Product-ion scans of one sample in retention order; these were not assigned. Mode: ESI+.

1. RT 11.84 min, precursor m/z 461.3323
87.0440 (4), 89.0597 (4), 103.0389 (14), 104.0422 (5), 122.0811 (4), 129.0548 (4), 133.0857 (2), 209.1646 (6), 209.8246 (2), 209.8345 (3), 227.1750 (5), 322.2484 (69), 340.2587 (100)

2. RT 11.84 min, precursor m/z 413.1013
74.0964 (16), 218.0455 (100), 227.1751 (3), 322.2482 (27), 340.2589 (31)

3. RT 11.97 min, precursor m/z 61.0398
61.0107 (2), 61.0398 (100), 61.0478 (60), 61.0649 (77), 61.0842 (35)

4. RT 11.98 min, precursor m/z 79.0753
61.0107 (34), 62.0186 (8), 62.9900 (3), 63.9978 (100)

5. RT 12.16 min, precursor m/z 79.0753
61.0108 (35), 62.0186 (8), 62.9900 (3), 63.9978 (100)

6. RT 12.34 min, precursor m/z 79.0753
61.0107 (34), 62.0186 (8), 62.9900 (4), 63.9978 (100)

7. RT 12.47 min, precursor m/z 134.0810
56.0497 (12), 57.0337 (15), 79.0543 (4), 86.0600 (16), 104.0706 (14), 106.0651 (5), 116.0706 (27), 134.0809 (100)

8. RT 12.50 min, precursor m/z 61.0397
61.0107 (2), 61.0398 (100), 61.0415 (14), 61.0478 (69), 61.0649 (100), 61.0842 (56)

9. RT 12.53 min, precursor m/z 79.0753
61.0107 (36), 62.0186 (9), 62.9900 (4), 63.9978 (100)

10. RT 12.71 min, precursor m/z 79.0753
61.0108 (36), 62.0186 (9), 62.9900 (4), 63.9978 (100)

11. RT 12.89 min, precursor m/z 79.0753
61.0108 (36), 62.0186 (8), 62.9900 (3), 63.9978 (100)

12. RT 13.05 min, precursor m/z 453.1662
96.0808 (4), 114.0913 (10), 209.1647 (21), 226.1911 (6), 227.1751 (4), 228.1591 (8), 321.2643 (2), 322.2482 (45), 339.2747 (3), 340.2587 (8), 435.3323 (100)

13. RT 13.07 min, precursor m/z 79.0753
61.0107 (37), 62.0186 (8), 62.9900 (4), 63.9978 (100)

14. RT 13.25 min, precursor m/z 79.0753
61.0108 (34), 62.0186 (8), 62.9900 (3), 63.9978 (100)

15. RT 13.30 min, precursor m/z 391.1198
57.0699 (2), 71.0854 (4), 149.0232 (25), 167.0337 (3), 196.0637 (100), 285.1481 (2), 299.1268 (2), 327.1583 (3), 345.1316 (2), 345.1681 (3), 373.1242 (5), 373.1628 (5)

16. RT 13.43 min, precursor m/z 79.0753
61.0108 (35), 62.0186 (8), 62.9900 (3), 63.9978 (100)

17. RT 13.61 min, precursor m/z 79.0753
61.0108 (36), 62.0186 (8), 62.9900 (3), 63.9978 (100)

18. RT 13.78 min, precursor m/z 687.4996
122.0811 (4), 208.8042 (3), 209.1649 (7), 322.2486 (9), 341.2427 (2), 435.3326 (14), 453.3429 (5), 548.3676 (2), 548.4170 (60), 566.4271 (100)

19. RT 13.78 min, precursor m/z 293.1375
123.0802 (9), 149.0960 (11), 159.1166 (11), 161.0961 (9), 173.0963 (15), 177.0910 (12), 187.1117 (27), 189.0906 (10), 191.1062 (9), 201.1273 (18), 205.1223 (18), 215.1061 (22), 219.1016 (10), 219.1377 (13), 229.0851 (9), 229.1223 (48), 231.1374 (9), 233.1167 (30), 239.1057 (9), 247.0961 (9), 247.1327 (57), 251.1273 (9), 257.0915 (14), 257.1167 (30), 275.0895 (9), 275.1271 (58), 275.1631 (12), 293.1364 (100)

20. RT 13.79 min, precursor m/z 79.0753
61.0107 (36), 62.0186 (8), 62.9900 (4), 63.9978 (100)

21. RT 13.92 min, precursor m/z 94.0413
53.0388 (2), 65.0387 (2), 66.0465 (14), 92.0574 (2), 94.0413 (100)

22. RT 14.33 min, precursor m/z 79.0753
61.0107 (36), 62.0186 (9), 62.9900 (3), 63.9978 (100)

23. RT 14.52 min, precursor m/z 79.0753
61.0107 (36), 62.0186 (8), 62.9900 (4), 63.9978 (100)

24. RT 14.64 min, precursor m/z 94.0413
53.0388 (3), 65.0385 (2), 66.0464 (16), 92.0576 (2), 94.0413 (100)

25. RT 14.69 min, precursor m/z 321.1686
109.0647 (11), 123.0801 (9), 135.0803 (10), 145.1010 (9), 149.0959 (9), 151.0751 (8), 173.0958 (9), 175.1116 (9), 177.0908 (9), 191.1062 (9), 201.1272 (9), 205.1223 (9), 215.1062 (10), 215.1427 (10), 217.1217 (11), 229.1217 (11), 233.1528 (10), 243.1376 (13), 257.1166 (9), 257.1531 (27), 261.1111 (10), 261.1478 (21), 275.1269 (14), 275.1631 (25), 285.1476 (18), 303.1189 (16), 303.1577 (44), 321.1671 (100)

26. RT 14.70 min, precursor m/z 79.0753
61.0107 (34), 62.0186 (7), 62.9900 (3), 63.9978 (100)

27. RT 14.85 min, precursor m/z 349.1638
109.0648 (10), 135.0803 (11), 149.0960 (12), 165.0910 (8), 173.0960 (9), 177.0908 (8), 201.1273 (9), 203.1064 (9), 215.1064 (10), 225.1271 (8), 229.1214 (10), 243.1375 (20), 257.1534 (16), 261.1479 (11), 267.1375 (12), 271.1324 (11), 271.1689 (10), 285.1482 (24), 285.1840 (14), 289.1432 (19), 303.1584 (26), 313.1421 (20), 313.1787 (18), 317.1364 (8), 331.1159 (10), 331.1527 (42), 331.1885 (24), 349.1622 (100)

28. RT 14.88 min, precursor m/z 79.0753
61.0107 (34), 62.0186 (7), 62.9900 (3), 63.9978 (100)

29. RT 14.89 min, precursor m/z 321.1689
95.0854 (9), 107.0855 (11), 123.0804 (12), 135.0803 (8), 139.0752 (8), 149.0958 (9), 151.0753 (12), 173.0959 (11), 187.1116 (10), 201.1270 (10), 205.1218 (9), 215.1428 (13), 229.1217 (10), 229.1580 (9), 233.1537 (12), 239.1424 (11), 243.1381 (17), 247.1319 (9), 257.1168 (10), 257.1531 (28), 259.1313 (9), 261.1480 (19), 275.1265 (15), 275.1635 (29), 285.1478 (23), 303.1207 (18), 303.1581 (49), 321.1673 (100)

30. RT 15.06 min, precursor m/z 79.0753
61.0107 (36), 62.0186 (8), 62.9899 (3), 63.9978 (100)

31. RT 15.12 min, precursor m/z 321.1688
97.0646 (8), 107.0854 (8), 109.0647 (8), 123.0802 (7), 135.0801 (10), 149.0959 (7), 151.0751 (7), 159.1164 (9), 161.0959 (8), 165.0907 (8), 203.1063 (8), 215.1426 (12), 217.1217 (8), 229.1218 (9), 233.1530 (8), 239.1425 (9), 243.1380 (13), 247.1324 (9), 257.1533 (23), 261.1479 (16), 275.1277 (11), 275.1633 (24), 285.1477 (16), 289.1413 (7), 303.1196 (12), 303.1579 (36), 303.1946 (11), 321.1673 (100)

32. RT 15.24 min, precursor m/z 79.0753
61.0107 (35), 62.0186 (8), 62.9900 (3), 63.9978 (100)

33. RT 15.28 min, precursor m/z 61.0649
61.0108 (1), 61.0398 (52), 61.0478 (26), 61.0649 (100), 61.0842 (17)

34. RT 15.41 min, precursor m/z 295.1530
99.0441 (8), 109.0646 (9), 109.1011 (9), 121.1010 (8), 123.0804 (8), 133.1009 (9), 149.0959 (8), 153.0908 (7), 159.1169 (7), 175.1115 (8), 189.1272 (11), 191.1058 (7), 193.0860 (9), 193.1221 (10), 205.1219 (7), 207.1377 (12), 211.0962 (12), 217.1221 (17), 223.1325 (8), 231.1373 (31), 235.1326 (27), 237.1115 (8), 249.1480 (23), 249.1627 (7), 259.1323 (22), 267.1373 (8), 277.1425 (100), 295.1519 (70)

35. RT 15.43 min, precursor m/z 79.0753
61.0107 (33), 62.0186 (8), 62.9900 (4), 63.9978 (100)

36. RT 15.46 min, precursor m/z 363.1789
81.0698 (7), 89.0596 (13), 97.1011 (11), 99.0439 (6), 107.0854 (11), 109.0647 (7), 123.0804 (6), 125.0960 (22), 137.0962 (6), 151.0751 (7), 165.0907 (7), 169.1221 (39), 203.1065 (7), 229.1220 (7), 243.1373 (6), 257.1527 (9), 271.1685 (11), 281.1531 (7), 285.1473 (8), 299.1635 (18), 303.1582 (12), 317.1737 (19), 327.1576 (14), 327.1949 (7), 345.1306 (8), 345.1682 (30), 345.2047 (7), 363.1774 (100)

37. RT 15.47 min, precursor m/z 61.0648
61.0107 (1), 61.0398 (53), 61.0478 (24), 61.0649 (100), 61.0842 (16)

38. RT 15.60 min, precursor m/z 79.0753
61.0107 (35), 62.0185 (8), 62.9900 (3), 63.9978 (100)

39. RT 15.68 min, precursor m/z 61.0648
61.0108 (1), 61.0398 (45), 61.0479 (19), 61.0649 (100), 61.0871 (1)

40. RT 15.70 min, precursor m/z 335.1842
81.0699 (11), 95.0855 (12), 107.0855 (11), 109.0648 (13), 119.0855 (11), 121.1014 (11), 123.0804 (14), 187.1116 (10), 197.1327 (12), 206.8261 (24), 215.1429 (16), 227.1430 (12), 229.1221 (14), 229.1586 (15), 243.1377 (14), 253.1589 (11), 257.1532 (22), 271.1326 (18), 271.1685 (39), 275.1275 (14), 275.1632 (19), 289.1424 (20), 289.1789 (24), 299.1633 (32), 299.2003 (11), 317.1370 (24), 317.1742 (55), 335.1824 (100)

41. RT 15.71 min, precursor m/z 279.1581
97.0647 (9), 109.1010 (9), 119.0853 (11), 133.1009 (12), 149.0233 (21), 159.0801 (9), 159.1168 (12), 161.0958 (10), 163.1115 (10), 173.0958 (10), 173.1323 (17), 175.1116 (10), 177.0909 (14), 191.1063 (14), 201.1271 (12), 205.1223 (9), 215.1062 (9), 215.1426 (21), 219.1012 (12), 219.1378 (27), 233.1171 (14), 233.1532 (41), 243.1372 (24), 247.1316 (9), 261.1107 (12), 261.1479 (47), 261.1840 (9), 279.1571 (100)

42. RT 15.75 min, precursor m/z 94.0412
53.0388 (2), 66.0464 (14), 77.0324 (1), 92.0575 (2), 94.0413 (100)

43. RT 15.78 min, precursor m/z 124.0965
56.0497 (86), 57.0337 (39), 66.0996 (28), 80.0495 (35), 82.0735 (40), 96.0444 (63), 96.0889 (36), 104.0706 (48), 106.0749 (100), 109.9675 (31)

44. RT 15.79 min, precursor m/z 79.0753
61.0107 (35), 62.0186 (7), 62.9900 (3), 63.9978 (100)

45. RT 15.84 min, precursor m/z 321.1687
99.0440 (8), 107.0854 (7), 133.1012 (8), 135.0802 (8), 137.0960 (9), 159.1166 (9), 161.0959 (9), 175.1118 (8), 177.0908 (7), 187.1480 (7), 201.1272 (8), 215.1063 (8), 215.1427 (16), 217.1219 (7), 229.1582 (12), 239.1425 (8), 243.1376 (10), 247.1323 (9), 257.1534 (22), 261.1479 (21), 275.1638 (24), 275.1996 (8), 285.1478 (16), 285.1847 (10), 303.1218 (9), 303.1578 (41), 303.1949 (19), 321.1674 (100)

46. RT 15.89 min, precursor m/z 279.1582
95.0491 (7), 107.0855 (7), 109.0648 (9), 119.0853 (7), 149.0233 (14), 149.0959 (10), 159.0803 (7), 159.1169 (7), 163.1116 (7), 173.0957 (9), 173.1324 (10), 177.0909 (11), 187.1114 (7), 187.1481 (9), 201.1274 (13), 205.1221 (10), 205.1583 (8), 215.1431 (16), 219.1013 (19), 219.1379 (20), 233.1169 (14), 233.1532 (34), 243.1378 (13), 251.1419 (7), 261.1109 (11), 261.1481 (47), 261.1843 (8), 279.1570 (100)

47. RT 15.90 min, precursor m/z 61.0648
61.0398 (39), 61.0479 (17), 61.0649 (100), 61.0871 (1)

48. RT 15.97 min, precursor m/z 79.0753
61.0107 (37), 62.0185 (8), 62.9899 (3), 63.9978 (100)

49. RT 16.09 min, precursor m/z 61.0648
61.0109 (1), 61.0398 (43), 61.0478 (17), 61.0649 (100), 61.0842 (13)

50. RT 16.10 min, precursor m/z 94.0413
53.0388 (2), 58.9695 (1), 65.0386 (1), 66.0464 (15), 94.0413 (100)

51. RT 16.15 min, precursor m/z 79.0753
61.0107 (35), 62.0186 (7), 62.9900 (4), 63.9978 (100)

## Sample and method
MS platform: Q Exactive HF
Preparation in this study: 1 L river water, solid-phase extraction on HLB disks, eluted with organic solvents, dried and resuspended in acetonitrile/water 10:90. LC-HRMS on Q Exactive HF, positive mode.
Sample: setting: river, Luxembourg monitoring; extract: solid-phase extraction (HLB disk), acetonitrile/water 10:90; method: LC-HRMS Q Exactive HF, positive mode; material: river surface water
Title: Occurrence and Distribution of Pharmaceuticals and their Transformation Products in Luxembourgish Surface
